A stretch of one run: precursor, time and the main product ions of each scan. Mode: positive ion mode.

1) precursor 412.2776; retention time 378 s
Mass = 357.2776 358.2818 215.1786 397.3094 243.2091 189.1639 339.2661 221.1531 247.1711 147.1154
I(rel) = 100 25 10 8 8 7 7 6 6 6

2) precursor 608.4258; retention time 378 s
Mass = 357.2786 358.2836 449.2541 412.2748 403.2744 412.7699 431.2508 599.4119 161.1315
I(rel) = 100 21 10 8 6 5 5 5 4

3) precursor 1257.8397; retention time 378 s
Mass = 473.2403 865.5335 475.2394 474.2432 866.5379 867.5338 868.5316 476.2424 829.5570
I(rel) = 100 36 32 25 21 19 6 6 5

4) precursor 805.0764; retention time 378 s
Mass = 415.2821 413.2668 416.2860 433.2913 414.2683 608.4183
I(rel) = 100 24 21 7 7 6

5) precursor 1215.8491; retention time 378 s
Mass = 823.5402 824.5439 821.5228 829.5580 825.5374 822.5140 827.5363 830.5564 828.5432
I(rel) = 100 53 20 19 15 10 7 7 4

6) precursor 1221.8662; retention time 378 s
Mass = 829.5540 830.5551 827.5432 828.5463 824.5446 831.5601 825.5522 830.6656 826.5332 357.2738
I(rel) = 100 41 32 21 17 16 14 11 11 10

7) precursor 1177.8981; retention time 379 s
Mass = 785.5903 357.2788 786.5955 375.2893 783.5739 358.2827 784.5810 787.5979 376.2916 767.5824
I(rel) = 100 97 50 48 27 22 18 16 12 11

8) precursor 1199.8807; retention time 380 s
Mass = 413.2655 807.5743 415.2812 808.5792 414.2704 805.5582 416.2855 809.5792 806.5579 433.2916
I(rel) = 100 82 78 40 29 17 17 14 11 6

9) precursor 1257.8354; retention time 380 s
Mass = 473.2393 471.2262 865.5276 474.2423 863.5128 475.2371 866.5334 864.5188 472.2286 867.5327
I(rel) = 100 41 32 28 28 26 21 15 14 13

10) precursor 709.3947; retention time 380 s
Mass = 317.0955 261.0331 318.0986 262.0360 319.0935
I(rel) = 100 38 19 6 6

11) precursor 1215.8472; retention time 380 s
Mass = 821.5251 823.5378 822.5231 827.5417 824.5482 825.5330 820.5110 819.5107 829.5572 826.5346
I(rel) = 100 87 58 46 40 37 29 25 23 23

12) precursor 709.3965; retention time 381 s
Mass = 317.0953 261.0326 318.0977 319.0922 262.0360
I(rel) = 100 36 18 6 6

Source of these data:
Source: Homo sapiens
Mass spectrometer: maXis
Clinical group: Crohn's disease
Material: feces
Study: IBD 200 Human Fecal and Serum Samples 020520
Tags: human, fecal, IBD
Repository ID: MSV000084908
